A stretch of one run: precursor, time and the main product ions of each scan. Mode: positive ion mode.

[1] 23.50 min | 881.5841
    [86.0360,430]
    [103.9900,142]
    [146.9590,271]
    [158.8290,148]
    [183.8970,348]
    [184.2240,496]
    [185.0131,151]
    [261.0130,140]
    [268.1080,136]
    [282.9240,494]
    [284.0090,292]
    [494.5370,139]
    [503.3270,169]
    [529.2471,163]
    [539.6260,242]
    [579.3621,130]
    [595.4710,124]
    [602.5120,647]
    [603.4520,137]
    [604.5530,547]
    [621.7140,223]
    [628.4070,137]
    [639.4230,179]
    [676.3611,162]
    [697.5980,369]
    [698.4641,999]
    [822.5510,234]
    [831.5441,197]

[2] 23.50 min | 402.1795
    [72.9741,164]
    [91.0551,138]
    [99.0340,426]
    [99.9911,190]
    [129.0000,107]
    [149.0260,267]
    [150.0381,145]
    [157.0130,64]
    [167.0300,137]
    [168.1171,77]
    [171.1520,166]
    [185.0780,77]
    [221.1040,357]
    [222.0511,502]
    [225.0210,840]
    [225.9800,999]
    [226.9330,223]
    [227.9870,162]
    [238.7410,92]
    [239.1680,426]
    [240.0020,707]
    [291.1181,78]
    [295.0610,254]
    [296.0171,730]
    [299.0240,211]
    [300.0551,435]
    [314.0800,239]
    [347.1300,112]

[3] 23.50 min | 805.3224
    [81.0351,24]
    [86.0670,140]
    [146.9691,330]
    [184.0880,272]
    [185.1281,41]
    [292.2980,43]
    [310.2380,39]
    [599.5500,33]
    [600.5990,258]
    [621.6100,140]
    [622.5780,999]
    [745.5551,34]
    [746.5411,437]

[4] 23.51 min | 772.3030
    [69.0051,147]
    [71.0070,83]
    [73.9621,90]
    [83.0310,167]
    [84.0260,59]
    [85.0430,62]
    [97.1160,172]
    [98.0221,69]
    [111.0900,106]
    [112.0500,44]
    [126.0850,47]
    [148.9921,60]
    [184.0950,377]
    [185.1250,100]
    [225.1310,71]
    [226.1880,52]
    [238.9900,45]
    [240.0710,50]
    [268.2780,187]
    [269.2530,212]
    [294.3150,62]
    [294.9210,52]
    [295.3481,134]
    [490.0830,999]
    [491.0930,637]
    [533.9821,280]
    [534.9540,261]
    [729.4650,77]

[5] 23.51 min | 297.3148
    [54.9481,234]
    [56.9271,304]
    [69.0810,171]
    [71.0680,133]
    [73.0770,198]
    [75.0161,56]
    [81.0960,198]
    [84.9591,100]
    [90.9560,235]
    [93.0350,112]
    [95.0661,109]
    [97.1100,152]
    [107.0490,46]
    [109.0520,83]
    [111.1400,103]
    [121.0830,95]
    [123.0960,61]
    [133.0401,118]
    [139.1170,60]
    [147.0600,40]
    [199.0570,59]
    [225.0920,355]
    [226.0920,141]
    [227.1071,999]
    [229.0520,144]
    [241.0041,53]
    [281.0240,113]
    [283.0890,117]

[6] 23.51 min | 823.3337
    [71.0270,48]
    [83.0820,32]
    [86.1150,59]
    [103.9281,44]
    [111.1260,28]
    [164.9360,36]
    [184.1221,999]
    [184.9760,158]
    [202.1570,34]
    [205.9860,29]
    [239.2260,22]
    [292.3050,25]
    [306.1471,67]
    [313.3741,22]
    [318.9731,23]
    [354.8110,26]
    [469.2171,32]
    [472.2231,25]
    [489.5500,28]
    [489.9720,23]
    [538.6350,25]
    [563.4460,516]
    [640.5370,188]
    [725.1431,32]
    [748.2170,22]
    [763.9551,27]
    [764.5180,102]
    [805.6600,23]

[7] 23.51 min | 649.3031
    [81.0320,21]
    [631.7960,28]
    [632.2930,999]

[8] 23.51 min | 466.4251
    [56.9940,22]
    [102.0680,49]
    [126.0890,83]
    [144.1030,210]
    [311.2770,87]
    [328.2921,28]
    [367.8671,29]
    [368.3250,999]
    [448.2630,20]
    [466.4290,345]

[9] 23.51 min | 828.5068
    [86.0630,105]
    [146.9290,154]
    [184.0500,168]
    [623.5540,88]
    [645.5870,999]
    [769.1390,21]
    [769.5421,292]

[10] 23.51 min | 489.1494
    [69.0861,78]
    [73.0960,115]
    [73.9870,135]
    [81.0820,112]
    [105.0441,780]
    [109.1041,150]
    [119.1551,214]
    [121.0380,111]
    [123.0011,868]
    [135.1071,104]
    [148.8810,112]
    [151.0630,121]
    [167.0820,200]
    [181.2220,109]
    [193.0101,93]
    [243.1211,79]
    [321.2321,149]
    [327.2310,78]
    [328.3710,136]
    [377.2070,999]
    [400.9041,364]
    [401.3160,147]
    [411.2390,762]
    [419.0070,490]
    [429.2180,79]
    [433.2580,639]
    [453.2860,89]
    [471.5670,174]

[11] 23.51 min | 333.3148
    [56.9431,999]
    [67.0821,169]
    [68.9921,261]
    [71.0280,150]
    [81.0681,458]
    [92.9730,146]
    [95.0891,711]
    [97.0641,215]
    [98.9830,288]
    [104.9350,163]
    [107.1200,161]
    [109.1280,523]
    [123.0610,249]
    [127.0710,132]
    [133.0400,290]
    [137.1081,151]
    [147.0860,259]
    [149.0260,190]
    [161.1271,227]
    [176.9970,248]
    [179.0881,371]
    [191.1420,284]
    [193.0711,205]
    [197.0650,422]
    [235.2361,178]
    [273.3351,142]
    [287.0400,219]
    [315.2930,484]

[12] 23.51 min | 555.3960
    [58.9491,41]
    [83.0550,40]
    [89.0341,143]
    [97.0470,34]
    [133.0370,127]
    [177.1190,39]
    [254.2880,31]
    [283.1720,51]
    [311.2950,39]
    [311.7270,31]
    [314.2951,181]
    [318.1561,34]
    [338.3470,83]
    [371.1281,40]
    [388.2740,98]
    [392.7770,47]
    [398.8660,33]
    [415.2941,46]
    [443.2020,273]
    [444.3200,883]
    [485.1570,37]
    [485.5470,71]
    [499.3580,158]
    [500.2910,999]
    [500.9550,67]
    [501.5670,30]
    [503.3230,33]
    [538.3701,67]

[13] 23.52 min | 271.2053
    [54.8940,341]
    [56.9800,999]
    [68.9210,394]
    [71.0970,312]
    [81.0881,674]
    [82.9510,460]
    [85.0870,258]
    [95.0110,526]
    [98.9990,388]
    [105.1120,262]
    [109.0861,570]
    [123.1561,426]
    [130.1120,297]
    [131.0280,254]
    [133.0240,274]
    [135.0181,309]
    [137.1021,256]
    [142.1140,805]
    [147.0270,855]
    [155.0670,265]
    [158.9310,553]
    [161.1370,279]
    [189.1710,259]
    [197.0641,315]
    [201.0600,530]
    [211.0231,409]
    [229.0401,808]
    [253.1291,530]

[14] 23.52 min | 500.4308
    [55.9820,36]
    [56.9810,35]
    [58.9150,40]
    [74.0311,999]
    [94.9740,39]
    [101.0190,27]
    [108.9260,23]
    [124.9231,26]
    [128.9560,20]
    [139.1561,24]
    [163.0320,28]
    [184.0100,34]
    [185.0570,68]
    [203.1410,133]
    [262.1830,33]
    [306.1970,24]
    [314.2650,125]
    [348.9261,23]
    [387.2510,53]
    [388.3150,49]
    [429.2791,30]
    [441.1241,65]
    [443.0750,21]
    [443.5110,26]
    [444.2600,369]
    [447.4840,22]
    [482.3360,20]

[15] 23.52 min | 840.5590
    [81.0510,29]
    [83.0440,29]
    [85.9920,138]
    [104.1140,32]
    [146.8830,41]
    [184.0610,999]
    [191.1150,52]
    [242.0831,41]
    [293.9250,30]
    [335.3590,43]
    [393.1810,39]
    [441.2300,32]
    [503.2160,31]
    [503.9220,44]
    [554.5251,56]
    [563.3521,458]
    [563.6680,562]
    [583.3090,35]
    [635.4880,59]
    [653.1820,36]
    [656.5800,60]
    [657.5850,379]
    [663.3920,63]
    [732.0710,33]
    [781.4590,245]
    [782.0690,35]
    [794.5731,43]
    [823.1410,34]

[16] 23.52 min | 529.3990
    [56.9520,22]
    [59.8900,32]
    [81.1161,35]
    [85.0430,54]
    [86.1141,68]
    [89.0830,25]
    [102.1001,999]
    [104.0860,373]
    [133.0391,84]
    [177.0770,28]
    [184.0730,590]
    [255.1840,25]
    [270.0691,23]
    [283.1300,36]
    [328.0821,46]
    [345.3441,30]
    [359.2670,20]
    [403.1980,29]
    [416.1411,25]
    [469.3090,44]
    [472.2950,127]
    [475.4101,50]
    [510.3010,148]
    [512.0140,21]

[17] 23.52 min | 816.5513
    [86.1061,76]
    [125.0061,22]
    [146.9630,56]
    [184.0311,999]
    [184.9921,118]
    [612.4730,29]
    [633.5350,30]
    [634.5340,224]
    [758.4980,70]

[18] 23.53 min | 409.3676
    [54.9201,178]
    [57.0231,127]
    [58.9571,34]
    [69.0340,41]
    [71.0781,129]
    [81.0710,81]
    [82.9970,258]
    [85.0551,106]
    [97.0430,23]
    [101.1070,850]
    [106.9891,22]
    [109.1290,65]
    [111.0881,999]
    [123.0740,48]
    [129.0390,358]
    [135.1390,37]
    [137.0160,22]
    [147.0820,55]
    [161.1021,23]
    [177.0070,24]
    [203.1861,37]
    [229.0750,115]
    [270.9990,117]
    [285.3130,27]
    [297.1431,37]
    [349.1431,35]
    [353.2600,35]
    [391.4350,55]

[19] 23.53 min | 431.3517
    [56.9620,29]
    [68.9721,43]
    [107.0310,27]
    [111.0820,23]
    [119.0841,999]
    [129.0400,33]
    [133.0430,28]
    [135.0271,355]
    [147.1040,31]
    [152.0261,26]
    [165.0261,31]
    [165.9940,48]
    [167.0190,106]
    [168.0950,52]
    [281.1260,37]

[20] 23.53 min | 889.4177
    [80.9801,37]
    [83.0010,45]
    [86.0630,128]
    [91.0690,27]
    [100.1040,146]
    [104.1271,40]
    [109.0710,22]
    [146.9380,207]
    [184.0090,41]
    [268.3240,82]
    [299.0310,25]
    [442.0300,23]
    [465.3390,49]
    [570.5110,39]
    [571.1111,25]
    [599.6240,191]
    [621.1790,56]
    [621.5811,821]
    [621.9280,33]
    [622.5020,39]
    [629.2370,54]
    [629.6470,91]
    [646.5130,23]
    [655.1980,29]
    [745.5450,529]
    [746.2120,66]
    [804.5770,999]
    [871.7790,22]

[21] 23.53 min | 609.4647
    [83.0230,28]
    [85.0851,21]
    [97.1031,35]
    [159.0010,267]
    [215.1201,999]
    [271.0580,183]
    [609.4690,258]

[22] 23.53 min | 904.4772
    [73.9991,39]
    [81.0860,44]
    [86.0040,139]
    [109.1430,42]
    [135.1321,26]
    [147.0130,33]
    [174.9980,27]
    [184.1601,78]
    [247.0090,26]
    [260.9530,27]
    [267.9021,28]
    [305.9550,999]
    [314.3110,28]
    [361.2100,27]
    [475.9101,32]
    [503.1190,27]
    [518.1920,31]
    [552.1730,30]
    [626.3091,28]
    [627.4260,838]
    [628.1000,54]
    [635.5331,135]
    [721.6240,55]
    [746.5811,29]
    [759.4730,51]
    [803.3870,30]
    [819.7760,57]
    [886.3240,32]

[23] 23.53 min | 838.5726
    [80.9920,125]
    [85.9811,344]
    [95.0030,132]
    [146.9341,159]
    [184.0320,670]
    [184.9650,95]
    [227.0881,43]
    [283.1551,100]
    [305.9270,145]
    [306.9221,83]
    [340.4060,73]
    [411.3800,42]
    [476.2831,45]
    [478.3190,97]
    [524.3910,68]
    [534.0640,42]
    [567.8980,59]
    [595.4520,66]
    [633.6461,101]
    [655.6301,999]
    [656.2660,56]
    [694.6240,77]
    [753.5840,91]
    [778.6970,96]
    [779.5660,947]
    [780.1750,141]
    [797.9410,46]
    [820.2211,43]

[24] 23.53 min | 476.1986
    [123.0760,191]
    [142.0430,710]
    [148.9680,323]
    [166.9480,251]
    [168.8251,210]
    [202.1750,417]
    [222.0841,245]
    [223.0720,266]
    [224.2131,358]
    [225.0861,443]
    [226.0240,249]
    [227.1670,428]
    [227.9050,208]
    [239.0660,252]
    [240.0650,272]
    [240.9880,519]
    [284.7730,330]
    [296.1040,321]
    [297.0861,352]
    [297.9580,267]
    [299.9901,249]
    [301.0730,506]
    [302.1300,413]
    [356.0510,182]
    [367.0901,232]
    [372.0700,770]
    [423.3481,999]
    [461.3570,258]

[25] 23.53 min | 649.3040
    [184.0730,226]
    [286.2271,112]
    [287.1180,101]
    [633.3480,999]
    [633.9301,51]

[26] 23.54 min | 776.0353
    [71.0190,24]
    [86.0291,134]
    [146.9460,352]
    [184.0400,66]
    [286.2831,21]
    [463.1790,32]
    [512.8470,24]
    [573.5701,233]
    [595.5390,999]
    [719.5020,434]

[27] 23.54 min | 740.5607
    [70.9300,27]
    [95.0170,23]
    [109.0980,22]
    [146.9930,121]
    [184.0520,999]
    [185.2080,79]
    [535.2480,26]
    [535.5600,51]
    [555.4630,28]
    [556.5731,57]
    [557.4520,313]
    [589.5721,21]
    [599.6170,50]
    [633.4830,27]
    [681.4711,202]
    [722.5720,34]

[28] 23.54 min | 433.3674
    [56.9480,727]
    [71.0460,889]
    [72.0551,340]
    [81.0860,629]
    [83.0250,519]
    [83.9311,479]
    [85.0940,746]
    [102.0110,505]
    [109.0810,276]
    [111.0820,256]
    [119.1350,939]
    [119.9111,333]
    [123.1020,758]
    [124.9730,239]
    [136.0131,237]
    [143.0081,241]
    [149.0230,737]
    [151.0580,665]
    [167.0740,736]
    [168.0751,425]
    [170.9841,215]
    [184.1841,346]
    [193.1590,268]
    [202.0271,999]
    [265.1481,287]
    [285.3100,500]
    [339.2040,679]
    [399.2440,237]

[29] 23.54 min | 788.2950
    [69.0611,59]
    [85.1070,34]
    [86.1070,39]
    [98.0530,59]
    [114.0930,35]
    [123.1620,96]
    [124.1490,42]
    [126.1330,37]
    [137.1820,47]
    [138.1120,43]
    [140.1141,39]
    [152.0851,82]
    [166.1071,78]
    [180.1600,50]
    [184.1261,336]
    [194.1561,35]
    [207.2370,49]
    [253.2410,40]
    [255.2910,39]
    [265.3010,48]
    [266.2820,126]
    [267.2401,108]
    [275.2170,34]
    [284.2800,36]
    [292.2791,999]
    [310.3030,535]
    [490.0130,278]
    [534.0211,40]

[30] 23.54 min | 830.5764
    [81.1080,29]
    [85.0970,20]
    [86.1050,57]
    [95.0800,36]
    [97.0670,24]
    [109.0181,24]
    [184.0670,748]
    [185.0760,60]
    [225.2190,21]
    [273.2450,25]
    [570.5820,166]
    [571.6500,999]
    [648.6290,67]
    [772.5690,34]

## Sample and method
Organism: Homo sapiens
MS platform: Orbitrap Eclipse
Method: MS/MS in quadrupole linear ion trap
Material: plasma (NIST SRM 1950 reference material)
Study: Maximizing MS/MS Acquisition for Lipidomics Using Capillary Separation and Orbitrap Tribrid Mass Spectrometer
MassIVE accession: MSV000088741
